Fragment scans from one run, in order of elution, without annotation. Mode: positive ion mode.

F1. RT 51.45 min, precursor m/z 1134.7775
612.7727 2.9, 630.7458 50.7, 648.7338 9.6, 792.8251 7.0, 810.9023 5.8, 954.7513 10.7, 972.8452 10.9, 1116.8156 100.0, 1117.7678 3.9.

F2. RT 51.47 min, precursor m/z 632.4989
264.3324 9.9, 265.1958 27.8, 266.2115 11.9, 293.2214 22.6, 294.3248 9.2, 341.2514 13.2, 342.3073 10.1, 347.3209 13.1, 349.3812 12.1, 447.1668 25.9, 503.2175 100.0, 557.6313 10.6, 558.6738 14.2, 559.4327 36.0, 577.4077 37.3, 613.7560 12.7, 614.7512 55.2, 615.4980 47.0.

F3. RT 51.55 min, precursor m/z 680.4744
184.1346 16.5, 185.0726 5.0, 262.2221 4.6, 311.2925 6.2, 500.5338 5.6, 512.2104 4.6, 535.6382 5.3, 539.6299 11.0, 557.6591 5.1, 568.4780 10.6, 623.4957 9.9, 624.4007 100.0, 626.4497 4.7, 645.4354 5.9, 662.0081 5.4, 662.6258 73.9, 663.5245 12.3, 671.7500 8.6.

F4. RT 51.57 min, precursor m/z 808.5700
184.0565 100.0, 185.0742 2.8, 390.3108 4.6, 391.3038 6.0, 392.2932 2.4, 418.3727 2.4, 419.3783 2.5, 623.6183 2.1, 625.5844 15.9, 628.6506 12.6, 639.6983 5.3, 646.6650 5.2, 667.6469 14.0, 748.6070 5.6, 749.5784 81.9, 750.4620 2.6, 789.8364 2.1, 790.7245 7.4.

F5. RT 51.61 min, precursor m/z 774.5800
184.0311 100.0, 184.9898 10.7, 186.0424 3.1, 385.2714 4.0, 390.2701 11.5, 632.7235 3.0, 633.6050 23.5, 731.5708 10.8.

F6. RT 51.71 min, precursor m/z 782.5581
184.0164 45.1, 390.3095 3.6, 391.3008 2.4, 392.2872 4.8, 393.2891 6.4, 394.3090 2.8, 599.5509 16.0, 602.6425 2.1, 627.5837 5.1, 640.6087 2.9, 641.6320 32.3, 722.7563 3.8, 723.5405 100.0, 764.6382 3.8.

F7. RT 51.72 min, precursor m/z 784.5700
184.0222 100.0, 184.9453 4.4, 309.2384 2.2, 600.5244 4.0, 601.5347 4.6, 622.6794 2.8, 629.5784 2.3, 643.6275 22.0, 723.5587 2.2, 724.5552 31.2, 725.5481 35.5.

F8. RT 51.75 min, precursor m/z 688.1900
340.9793 3.8, 342.0346 5.6, 343.0065 15.5, 344.0075 5.4, 345.0704 6.3, 355.0508 6.1, 356.1015 6.3, 357.0558 21.4, 358.1222 9.6, 359.1220 10.4, 364.2537 2.9, 429.0876 13.6, 430.0838 24.4, 431.0820 100.0, 432.0857 56.2, 433.0800 82.9, 655.1068 3.2, 671.0056 4.1.

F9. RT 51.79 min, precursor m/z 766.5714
184.0170 28.1, 361.2427 22.7, 378.2592 6.4, 389.2959 2.8, 406.3180 100.0, 526.3593 2.7, 625.5764 86.6, 707.5546 12.5, 723.6317 2.5, 748.5935 14.9.

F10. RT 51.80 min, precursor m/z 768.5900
184.0234 20.0, 588.5902 2.0, 627.5500 100.0, 628.5381 2.3, 709.5453 13.1, 725.5429 4.6.

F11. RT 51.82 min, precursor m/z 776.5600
183.9975 20.8, 184.9675 3.1, 294.2895 2.1, 385.2357 33.7, 387.2607 5.3, 390.2411 12.5, 392.2747 100.0, 577.5410 3.0, 591.5767 11.8, 635.5924 7.7, 733.5139 7.6, 758.5663 16.4.

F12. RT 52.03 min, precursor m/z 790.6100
184.0235 100.0, 185.0376 22.7, 186.0385 6.9, 406.3109 2.2, 605.5700 53.3, 649.5735 15.6, 731.5340 2.9, 747.5853 3.3.

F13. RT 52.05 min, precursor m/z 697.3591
305.2731 16.0, 323.2904 100.0, 339.9683 20.9, 573.5196 5.7, 585.4917 2.1, 599.5392 3.1, 641.5038 28.3, 679.7041 15.3, 680.3381 76.5.

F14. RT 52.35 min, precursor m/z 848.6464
184.0185 100.0, 526.3837 3.5, 580.4554 2.0, 663.6752 5.1, 707.6283 57.8, 788.6085 12.7, 789.5685 5.5.

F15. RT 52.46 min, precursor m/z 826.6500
184.0043 100.0, 184.9795 23.8, 185.9853 6.1, 627.5618 60.9, 641.6726 3.1, 685.6186 10.3, 766.5903 5.1, 767.5479 8.5, 783.5839 10.8.

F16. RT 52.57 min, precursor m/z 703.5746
184.0009 100.0, 339.2834 14.3, 340.2764 17.0, 364.2588 61.4, 365.2540 55.0, 392.2821 2.2, 393.3065 2.1, 685.5797 30.5.

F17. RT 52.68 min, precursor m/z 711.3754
319.3062 18.0, 337.2967 100.0, 339.9926 20.4, 565.6130 3.0, 575.4545 2.4, 587.5493 2.3, 655.5280 8.1, 692.5746 2.7, 694.2410 77.5, 694.9125 3.7.

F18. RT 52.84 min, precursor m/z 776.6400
184.0219 100.0, 185.0257 25.0, 186.0117 9.2, 385.2649 11.6, 387.2971 2.5, 390.2751 5.1, 392.2817 37.5, 591.5696 3.1, 733.6334 2.6, 758.5754 7.6.

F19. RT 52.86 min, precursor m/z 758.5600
183.9888 100.0, 368.2988 3.4, 369.3518 2.2, 390.2519 9.4, 391.2542 14.7, 392.2491 8.8, 418.2903 3.3, 419.2983 7.0, 420.2845 5.2, 596.6038 5.5, 617.5972 12.2, 740.6072 7.2.

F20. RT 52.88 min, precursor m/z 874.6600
184.0176 100.0, 184.8364 2.9, 552.3036 4.7, 562.5119 2.1, 564.5970 4.3, 575.6093 2.6, 603.6190 2.0, 614.7097 2.3, 689.6827 81.9, 691.7070 3.3, 733.5804 6.9, 773.8029 2.5, 815.6968 15.9, 856.7498 6.9, 857.7628 2.3.

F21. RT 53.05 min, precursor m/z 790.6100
184.0420 32.6, 185.0240 8.6, 186.0051 2.6, 605.6055 100.0, 649.6591 10.2.

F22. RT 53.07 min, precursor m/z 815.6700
184.0445 100.0, 185.0304 20.2, 186.0305 4.7, 630.5877 11.8, 796.9690 2.8, 797.7493 18.6.

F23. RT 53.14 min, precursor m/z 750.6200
184.0035 100.0, 184.9959 28.2, 186.0053 11.3, 359.2246 4.4, 361.2527 7.9, 364.2415 51.3, 365.2217 3.3, 387.2734 24.7, 390.2556 31.4, 392.2929 17.6, 609.5368 11.5, 707.5889 2.3, 732.5485 17.6.

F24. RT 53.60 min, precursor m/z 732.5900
184.0412 50.4, 339.2562 8.2, 340.2726 13.1, 341.2740 8.5, 364.2440 2.1, 365.2529 3.0, 392.2853 32.7, 393.2905 55.9, 394.2927 35.3, 591.5771 100.0, 592.3464 3.7, 714.5987 16.9.

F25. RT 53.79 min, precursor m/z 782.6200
184.0379 8.3, 264.2644 4.2, 362.2841 4.0, 390.3010 7.2, 393.3291 4.0, 420.3551 11.7, 421.3521 20.2, 422.3520 11.9, 446.3748 5.3, 590.6512 5.5, 599.5824 3.4, 602.6212 100.0, 603.2743 4.7, 604.6529 10.7, 620.6343 43.7, 641.6407 18.3, 723.5555 20.5, 764.6694 8.7.

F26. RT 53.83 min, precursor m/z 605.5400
135.0568 7.3, 137.0457 5.3, 149.0620 5.9, 151.1494 7.1, 165.1450 4.5, 247.1678 21.4, 249.1956 8.1, 265.2054 100.0, 266.2015 23.1, 267.2059 40.4, 321.2444 20.9, 322.3095 5.6, 323.3158 5.2, 340.2634 8.1, 341.2839 12.0, 531.5583 18.9, 549.4969 10.8, 587.5698 13.8.

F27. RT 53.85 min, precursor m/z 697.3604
305.3660 17.8, 311.2835 4.8, 323.3041 100.0, 339.9743 22.7, 529.4086 3.1, 551.6182 2.0, 573.6016 4.9, 599.5359 2.4, 641.5687 30.3, 678.8232 3.8, 680.2004 100.0.

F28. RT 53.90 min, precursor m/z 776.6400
183.9994 100.0, 184.9845 25.4, 185.9945 7.4, 385.2340 3.7, 392.2595 8.4, 652.6284 19.4.

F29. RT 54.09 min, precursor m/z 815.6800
184.0160 100.0, 185.0280 24.7, 186.0107 7.9, 630.5743 6.7, 796.7497 3.8, 797.7045 26.8.

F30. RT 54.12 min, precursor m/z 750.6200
184.0148 100.0, 185.0031 30.0, 186.0211 13.2, 361.2461 4.8, 364.2296 29.5, 387.2734 13.2, 390.2623 19.0, 392.2836 9.0, 609.5396 7.0, 626.6152 3.6, 732.5714 9.3.

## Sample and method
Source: Homo sapiens
Mass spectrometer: LTQ Orbitrap Velos
Study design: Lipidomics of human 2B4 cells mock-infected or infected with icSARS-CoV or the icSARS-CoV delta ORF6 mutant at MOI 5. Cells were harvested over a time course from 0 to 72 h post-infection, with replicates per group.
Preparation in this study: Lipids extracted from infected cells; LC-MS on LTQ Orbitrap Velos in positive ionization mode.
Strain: 2B4
Method: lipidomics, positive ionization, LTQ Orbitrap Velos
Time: 72 h post-infection
Treatment: mock infection
Material: cells
Dose: MOI 5
Data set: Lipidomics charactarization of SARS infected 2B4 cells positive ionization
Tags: proteomics
